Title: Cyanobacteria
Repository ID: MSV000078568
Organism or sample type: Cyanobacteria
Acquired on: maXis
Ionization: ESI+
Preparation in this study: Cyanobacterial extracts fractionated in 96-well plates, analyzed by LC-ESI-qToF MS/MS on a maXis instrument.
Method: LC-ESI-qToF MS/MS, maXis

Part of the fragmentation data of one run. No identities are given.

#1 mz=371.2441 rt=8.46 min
158.965/173
177.108/180
179.145/169
204.080/148
229.182/169
265.889/198
267.976/222
323.106/148
332.162/152
344.945/166
348.165/162
355.290/173
369.244/999
369.665/187

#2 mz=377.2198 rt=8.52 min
100.074/92
156.138/999
173.074/55
175.961/61
195.123/63
196.117/70
220.948/58
223.003/55
253.070/67
262.061/60
307.125/79
359.222/72
375.142/76
375.224/195

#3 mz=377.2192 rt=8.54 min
85.977/20
156.139/999
157.141/83
375.228/182

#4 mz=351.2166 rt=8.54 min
107.083/263
137.135/245
155.083/211
163.151/240
175.146/200
177.164/268
191.878/223
223.169/280
253.146/251
302.241/205
331.306/245
348.292/211
349.182/999
349.276/228

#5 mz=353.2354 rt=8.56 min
121.109/68
125.021/74
134.095/82
199.006/77
211.143/90
213.123/74
265.873/93
271.244/68
277.873/81
303.117/66
307.192/68
313.293/65
332.319/77
351.227/999

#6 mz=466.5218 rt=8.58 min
177.116/299
194.112/293
243.288/350
314.341/306
322.148/337
399.209/751
400.204/560
401.931/312
420.213/299
425.443/344
450.793/299
463.279/999
463.786/503
464.240/306

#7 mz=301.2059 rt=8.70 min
165.022/910
222.941/714
227.901/946
230.867/946
243.149/767
257.241/767
258.113/714
259.939/874
268.097/999
283.236/732
296.052/749
297.098/749
299.207/839
299.292/732

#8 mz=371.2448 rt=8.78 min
156.135/350
167.092/272
263.238/245
264.049/327
295.166/250
301.212/999
302.215/350
331.224/254
355.078/386
356.063/245
367.205/250
369.201/363
369.247/386
369.713/300

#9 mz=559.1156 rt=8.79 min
152.047/47
210.086/44
223.128/52
239.239/46
257.174/54
288.932/79
301.211/999
302.215/217
347.171/49
347.238/51
372.092/64
374.094/47
398.266/43
556.350/47

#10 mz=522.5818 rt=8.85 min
247.124/636
269.199/532
270.313/493
270.975/584
320.853/636
385.848/493
454.849/454
456.166/506
485.778/480
503.313/454
520.575/999

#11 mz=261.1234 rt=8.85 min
129.987/867
160.134/773
219.055/735
219.993/791
231.241/810
259.079/980
259.121/490
259.218/999
259.287/886

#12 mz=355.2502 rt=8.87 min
228.156/409
229.918/409
247.128/409
279.141/409
288.919/799
313.291/685
314.224/552
319.066/380
331.313/999
333.895/533
337.260/438
353.159/456
353.267/485
353.300/409

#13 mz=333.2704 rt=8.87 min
107.085/509
110.107/454
121.105/454
122.107/436
135.118/999
191.182/735
194.940/436
206.201/445
214.182/454
221.149/626
315.271/490
331.076/481
331.106/500
331.200/726

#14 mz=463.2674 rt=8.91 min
123.084/661
216.132/647
242.287/774
251.073/563
293.210/563
298.080/563
327.937/591
335.159/675
337.166/717
382.179/999
393.214/647
397.282/633
407.192/591
423.214/633

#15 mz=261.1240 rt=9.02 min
157.087/453
174.136/476
184.880/569
206.873/407
226.254/430
240.126/453
257.154/569
258.279/453
259.082/999
259.277/720

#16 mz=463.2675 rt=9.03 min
129.990/661
142.936/999
226.955/588
232.132/690
242.293/617
305.248/749
339.222/779
341.241/573
366.154/529
369.853/676
373.212/881
393.225/955
394.885/661
421.227/602

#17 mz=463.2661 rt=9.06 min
133.085/677
142.938/999
144.934/596
195.109/919
327.936/822
328.224/645
337.150/628
393.201/564
419.092/645
420.217/854
421.230/886
428.223/902
461.181/677
461.226/564

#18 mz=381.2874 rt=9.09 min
109.101/999
110.107/165
127.114/310
156.135/255
159.141/159
195.128/155
242.302/176
242.931/155
291.960/189
308.137/241
315.224/155
323.228/169
341.207/193
370.335/196

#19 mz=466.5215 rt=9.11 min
186.089/252
242.283/178
265.959/215
332.950/227
351.194/173
393.861/178
395.917/215
419.267/194
423.233/190
429.888/182
463.275/483
463.780/999
464.284/318
464.785/198

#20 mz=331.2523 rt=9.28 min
122.929/571
183.085/472
200.872/659
203.107/516
218.856/527
227.195/483
252.858/527
257.100/483
265.963/714
286.178/538
291.155/538
329.086/461
329.165/999
329.240/890

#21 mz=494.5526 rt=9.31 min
158.968/966
220.942/999
226.951/733
257.260/733
265.964/649
268.299/616
285.017/733
288.921/633
301.999/733
332.177/733
435.867/699
455.122/683
463.276/783
477.041/683

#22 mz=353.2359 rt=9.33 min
113.079/752
125.130/584
155.085/460
185.113/696
220.930/460
226.955/471
239.205/483
267.247/595
313.286/516
313.335/718
315.280/505
331.308/707
349.188/999
351.090/505

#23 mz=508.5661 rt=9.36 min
132.102/584
211.945/475
226.950/999
232.123/426
234.119/597
257.307/475
277.150/670
399.199/487
400.811/426
421.217/877
464.798/487
490.550/487
495.273/463
505.275/439

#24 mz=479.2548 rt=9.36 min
139.058/841
185.113/999
224.065/648
226.943/719
239.149/824
265.970/701
275.169/719
304.195/754
341.152/701
345.933/684
378.863/736
385.180/824
439.469/684
477.350/666

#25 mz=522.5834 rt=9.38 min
270.318/648
276.094/540
318.874/567
337.860/608
350.736/594
354.256/581
355.268/689
363.117/594
433.138/540
484.231/904
485.253/689
507.515/554
520.387/634
520.581/999

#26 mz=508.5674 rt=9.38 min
129.988/784
156.140/707
213.181/722
221.920/645
226.955/876
232.126/769
278.132/630
308.907/769
442.876/645
472.108/692
475.387/645
483.256/753
499.241/999
506.615/769

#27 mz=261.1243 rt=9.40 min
101.922/477
155.070/444
224.957/455
259.081/988
259.140/466
259.281/999

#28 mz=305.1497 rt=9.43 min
125.133/535
149.031/666
175.143/761
185.108/595
215.118/500
222.148/428
245.870/559
264.932/428
277.882/678
280.916/464
289.209/523
303.137/999
303.170/583
303.231/452

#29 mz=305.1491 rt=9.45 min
131.175/859
196.979/999
207.017/736
222.866/859
223.113/683
231.866/771
261.935/754
301.139/841
302.369/613
303.109/806
303.232/719

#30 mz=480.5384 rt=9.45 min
133.085/574
188.109/800
217.069/525
221.191/487
228.264/600
245.105/637
270.318/612
395.130/487
407.216/562
433.921/587
440.964/512
441.289/999
442.324/574
478.243/525

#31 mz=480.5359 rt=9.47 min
129.089/494
184.893/576
242.282/434
259.048/444
271.320/404
328.921/414
341.238/706
404.818/444
411.339/636
437.286/404
441.299/999
451.830/515
477.288/414
478.498/434

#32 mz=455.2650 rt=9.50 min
145.942/620
173.092/999
226.257/741
238.089/726
247.169/771
283.267/681
287.273/832
317.987/741
321.867/666
327.936/757
412.858/635
419.242/892
453.155/635
453.290/862

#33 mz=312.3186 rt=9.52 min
107.964/555
107.989/567
125.150/604
141.971/789
156.140/654
244.130/456
261.915/469
265.140/456
271.277/715
297.107/506
299.724/530
310.128/789
310.283/617
310.315/999

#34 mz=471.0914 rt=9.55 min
135.002/184
156.137/771
172.115/999
200.961/268
220.073/218
265.959/188
336.928/278
403.285/178
405.170/174
467.535/204
468.542/198
468.796/178
469.290/275
469.556/215

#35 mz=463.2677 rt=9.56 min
158.969/999
214.246/702
315.716/765
316.852/811
328.932/765
350.803/687
383.144/593
389.218/671
393.204/702
399.251/609
400.704/687
419.007/609
461.167/593
461.252/999

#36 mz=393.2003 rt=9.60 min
167.032/605
172.117/591
173.120/520
174.112/633
184.116/549
254.884/633
258.913/675
314.183/675
332.181/507
347.279/520
351.005/535
369.184/507
372.058/999
389.301/577

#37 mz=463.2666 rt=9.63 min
133.087/571
137.093/532
289.754/532
314.366/493
327.086/688
327.943/999
389.720/636
392.780/610
404.097/688
447.302/506
460.276/545
461.162/571
461.291/571
461.355/584

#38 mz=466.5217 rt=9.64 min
128.152/233
203.180/243
226.955/243
240.274/248
241.278/238
252.873/233
265.962/317
271.074/238
283.175/254
308.868/243
309.838/259
385.240/233
463.274/999
463.779/709

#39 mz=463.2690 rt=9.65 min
124.122/981
174.031/803
185.132/785
214.255/767
243.083/999
312.330/750
358.818/767
385.141/750
388.849/767
393.212/875
394.216/696
460.273/839
461.171/821
461.235/696

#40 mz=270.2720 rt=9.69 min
120.986/886
134.999/773
169.972/830
171.087/660
184.883/849
202.984/905
227.150/773
231.250/999
239.155/981
250.146/754
252.270/867
253.272/867
268.266/660

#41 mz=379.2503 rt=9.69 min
158.965/999
190.903/545
242.931/742
291.192/833
315.206/575
343.033/590

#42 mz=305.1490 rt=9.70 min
109.103/584
177.132/404
217.025/505
261.219/483
261.767/415
303.100/999
303.139/696
303.214/471

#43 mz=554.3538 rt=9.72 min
158.968/190
226.955/237
282.313/193
342.194/241
348.935/186
369.716/211
384.822/160
420.879/160
543.893/248
551.212/160
551.354/999
551.632/357
551.835/160
552.358/452

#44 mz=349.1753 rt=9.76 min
147.062/581
218.179/569
282.256/441
285.071/441
318.167/523
342.879/406
347.176/488
347.211/604
347.252/999
347.290/430

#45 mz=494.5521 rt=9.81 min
140.081/321
158.966/284
211.158/302
221.920/296
226.950/999
240.274/278
268.306/314
271.927/339
288.920/678
362.923/469
408.784/278
491.309/438
492.121/259
492.551/444

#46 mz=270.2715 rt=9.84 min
125.137/848
128.073/754
135.003/773
175.109/810
186.946/791
194.071/942
205.074/999
217.093/886
228.138/773
232.979/829
239.150/754
248.874/923
252.271/754
256.166/829

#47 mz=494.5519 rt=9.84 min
220.936/367
223.155/354
226.954/811
242.287/382
270.308/367
292.965/305
347.197/298
425.354/298
449.253/319
453.290/319
454.295/312
468.767/354
492.292/631
492.553/999

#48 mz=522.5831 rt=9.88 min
184.890/346
232.135/274
252.882/222
261.124/241
270.320/776
271.322/350
320.859/478
416.875/241
455.273/270
475.283/227
485.289/398
485.783/308
488.815/256
520.581/999

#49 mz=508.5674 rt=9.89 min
171.064/473
227.955/537
239.972/516
243.944/473
256.265/999
256.307/505
270.316/698
285.296/763
308.130/473
323.196/473
439.234/505
441.308/526
460.295/548
505.669/526

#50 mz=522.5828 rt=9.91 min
100.072/295
173.079/302
184.887/323
185.883/295
214.013/287
270.288/316
270.319/323
320.868/287
355.250/417
388.846/467
419.875/316
453.362/295
456.937/323
520.573/999

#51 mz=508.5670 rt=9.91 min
179.108/709
226.952/927
243.897/927
257.298/709
270.318/999
284.299/738
288.922/724
304.901/811
306.896/768
364.104/681
369.964/768
377.223/941
506.565/927
506.601/782

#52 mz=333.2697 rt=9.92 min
95.087/198
121.101/330
147.116/210
149.094/163
161.098/203
175.113/178
177.162/308
185.129/256
245.226/261
246.230/234
249.185/176
259.250/343
287.237/999
331.173/165

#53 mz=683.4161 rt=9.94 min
174.083/827
226.954/999
300.976/625
320.871/702
336.946/625
408.929/702
430.923/984
433.801/687
447.251/625
462.399/671
528.820/671
635.327/656
679.937/687
681.371/671

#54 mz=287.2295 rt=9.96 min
135.108/374
149.136/390
149.160/374
154.135/382
158.963/999
160.134/520
164.149/374
186.155/406
203.788/495
219.203/471
220.216/568
283.267/479
284.297/561
285.107/439

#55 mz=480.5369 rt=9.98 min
176.941/461
226.949/422
256.252/351
262.896/359
267.121/351
345.904/507
354.159/429
393.368/398
399.199/351
409.955/375
411.243/437
413.266/351
441.300/999
442.316/351

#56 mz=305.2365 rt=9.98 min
149.133/832
173.008/951
212.249/856
240.907/999
303.096/975
303.128/999

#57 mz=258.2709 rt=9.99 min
71.039/337
109.103/257
133.094/417
140.004/276
239.147/325
256.263/172
256.298/999

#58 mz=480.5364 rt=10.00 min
166.090/603
172.116/697
210.109/500
229.273/528
256.296/999
265.961/622
267.062/434
363.182/509
413.261/443
441.294/697
446.279/471
474.307/452
476.977/500
477.288/471

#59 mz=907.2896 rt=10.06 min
116.051/269
172.117/999
173.119/92
174.112/103
218.100/136
226.952/211
439.137/125
441.132/152
485.121/679
486.124/198
487.116/594
488.123/166
770.842/90
903.573/139

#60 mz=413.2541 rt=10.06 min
147.118/452
149.056/391
171.001/339
206.988/373
244.843/425
277.919/373
301.142/964
301.180/417
319.141/382
345.901/408
410.469/365
411.309/382
411.349/339
411.479/999

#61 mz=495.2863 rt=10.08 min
109.082/280
147.118/261
158.967/339
193.168/225
226.954/999
270.318/284
271.323/293
305.843/238
326.870/234
354.799/225
362.925/486
425.324/234
476.277/252
493.224/380

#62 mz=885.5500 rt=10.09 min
158.964/44
293.203/22
301.142/22
362.928/45
408.932/25
413.266/403
414.267/131
415.282/34
494.566/198
495.299/999
495.570/85
496.303/243
497.305/74
499.327/23

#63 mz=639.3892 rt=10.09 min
181.079/584
222.136/701
227.948/558
283.267/999
342.890/597
385.278/701
414.273/636
430.927/597
432.856/662
437.918/597
483.322/558
553.293/701
569.307/688
637.402/610

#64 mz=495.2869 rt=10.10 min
108.080/552
158.965/541
191.104/529
226.954/764
242.277/552
281.103/529
287.853/576
362.919/658
414.275/999
415.276/587
433.001/529
455.120/576
492.559/740
493.277/682

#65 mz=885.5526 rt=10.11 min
149.009/31
226.952/64
301.133/40
413.265/374
414.267/79
415.257/32
494.563/134
495.298/999
495.571/67
496.302/413
497.300/40
498.288/28
513.312/26
883.512/26

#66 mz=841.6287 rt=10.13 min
226.953/361
362.928/196
413.264/999
414.262/281
430.912/156
451.374/424
452.380/205
453.174/104
455.283/118
539.166/106
566.899/150
634.876/158
702.866/188
772.479/137

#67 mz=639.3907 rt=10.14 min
135.004/403
217.107/487
283.263/395
362.930/437
387.260/470
430.824/378
430.924/470
439.247/361
569.333/999
577.467/571
621.386/353
624.242/353
637.147/369
637.413/369

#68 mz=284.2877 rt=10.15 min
112.110/769
114.956/621
133.087/608
144.992/743
155.142/621
199.020/594
219.997/594
226.185/648
249.226/527
260.075/594
261.898/689
266.293/729
268.306/527
282.278/999

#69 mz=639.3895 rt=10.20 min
226.950/999
226.982/591
231.178/619
253.216/591
255.234/633
284.267/802
284.292/704
285.307/605
343.207/619
502.230/633
505.853/690
569.319/971
570.318/704
574.196/690

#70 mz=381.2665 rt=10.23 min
168.982/685
175.960/500
181.106/464
225.076/476
226.948/464
273.115/453
314.913/581
339.119/453
347.189/639
379.153/500
379.190/999

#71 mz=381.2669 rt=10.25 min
54.007/338
107.972/300
123.119/353
158.960/338
166.092/476
242.927/284
290.289/392
296.041/300
313.033/346
322.902/300
334.979/323
336.296/353
343.195/307
379.203/999

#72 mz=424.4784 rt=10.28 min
228.228/690
242.122/909
383.853/799
384.040/872
385.230/927
386.245/999
392.266/890
398.797/690
399.242/727
422.210/690
422.293/672

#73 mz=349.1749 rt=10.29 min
121.061/591
145.966/535
149.024/802
154.095/676
160.136/718
195.908/647
216.905/816
265.967/563
302.248/605
309.005/661
334.193/816
347.134/999
347.161/886
347.234/746

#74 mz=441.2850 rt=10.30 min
109.096/355
119.066/362
127.147/346
169.045/387
184.891/427
226.946/330
302.978/355
306.899/346
438.238/870
438.506/660
439.242/999
439.274/459
439.311/459
439.348/387

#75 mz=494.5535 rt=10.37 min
66.923/140
158.969/232
177.121/143
226.952/999
288.919/173
352.128/143
362.942/321
453.785/157
454.786/135
457.125/135
469.948/186
490.552/138
492.301/302
492.550/473

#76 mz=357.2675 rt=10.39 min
129.052/567
138.125/506
154.088/481
158.158/592
231.087/493
232.132/567
264.718/617
289.124/678
291.892/555
313.294/457
319.129/457
341.178/506
355.207/728
355.269/999

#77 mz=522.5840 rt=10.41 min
222.156/361
247.126/368
270.314/432
271.319/652
320.862/432
341.196/376
388.846/411
444.857/383
464.519/801
485.796/383
503.305/383
519.298/475
520.581/999
520.844/368

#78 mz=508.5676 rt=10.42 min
122.094/702
181.159/689
226.945/891
229.263/756
242.283/729
256.261/999
257.267/689
283.171/648
289.181/648
307.902/634
353.087/729
385.308/634
427.289/648
493.528/662

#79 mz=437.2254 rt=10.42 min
176.986/676
185.075/617
201.001/588
226.957/676
235.913/558
283.168/764
309.105/676
354.176/955
368.823/882
376.132/661
376.286/588
409.184/764
434.203/749
434.279/999

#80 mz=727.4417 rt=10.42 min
158.967/407
216.934/465
229.136/407
238.902/514
252.875/999
341.262/495
381.120/465
415.168/456
430.840/427
456.829/815
657.364/495
679.352/427
685.419/747
686.425/417

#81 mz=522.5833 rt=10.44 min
133.087/215
184.888/241
195.067/248
270.314/418
271.319/244
317.901/252
320.866/366
388.852/429
455.284/233
457.851/218
483.343/215
506.605/218
519.564/263
520.581/999

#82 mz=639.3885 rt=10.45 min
226.951/519
283.271/519
309.186/658
329.170/569
430.833/519
513.820/696
522.154/544
546.600/734
554.365/557
570.307/582
636.357/670
636.897/531
637.382/595
637.507/999

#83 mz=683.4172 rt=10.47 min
226.952/878
261.101/675
265.973/608
266.857/621
331.195/715
333.095/621
355.077/608
525.844/608
613.335/999
616.036/621
637.399/783
651.495/715
680.491/769
680.527/661

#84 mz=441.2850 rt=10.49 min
159.133/433
189.024/409
288.931/448
304.974/362
311.205/456
327.716/354
328.159/425
399.224/535
438.243/999
438.426/700
438.502/629
439.249/370
439.281/456
439.322/377

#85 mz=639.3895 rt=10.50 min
105.070/784
132.986/582
226.956/835
255.268/569
283.263/999
301.172/620
331.191/708
345.108/569
368.873/569
384.286/670
553.297/620
569.316/759
605.877/569
637.417/582

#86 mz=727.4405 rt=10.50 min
153.052/329
226.954/505
252.880/262
271.975/268
286.814/286
459.146/262
524.819/505
542.888/500
592.826/396
685.431/999
686.437/329
692.379/274
725.430/256
725.570/268

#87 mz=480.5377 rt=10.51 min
144.076/124
159.121/115
216.923/113
226.955/115
232.130/115
256.307/154
311.947/120
349.191/136
412.320/113
420.226/115
441.299/999
442.297/289
443.290/192
478.356/151

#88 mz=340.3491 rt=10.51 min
162.016/943
182.045/999
208.109/792
275.889/679
297.166/830
338.338/660

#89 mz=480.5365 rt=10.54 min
95.081/141
130.827/187
226.258/151
231.082/161
256.301/155
338.161/164
411.239/171
413.263/181
414.263/145
441.295/999
442.295/365
443.306/161
477.330/171
478.374/194

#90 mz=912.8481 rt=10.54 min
147.097/46
226.949/133
227.954/53
288.922/43
304.971/45
430.911/64
474.898/51
494.568/999
495.570/306
496.574/62
499.928/44
508.578/44
673.875/48
909.660/59

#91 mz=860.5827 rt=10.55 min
226.954/203
320.870/208
356.372/72
379.841/74
388.851/97
430.931/77
439.280/86
441.299/999
442.304/215
494.564/119
522.601/105
523.606/114
566.905/100
748.847/74
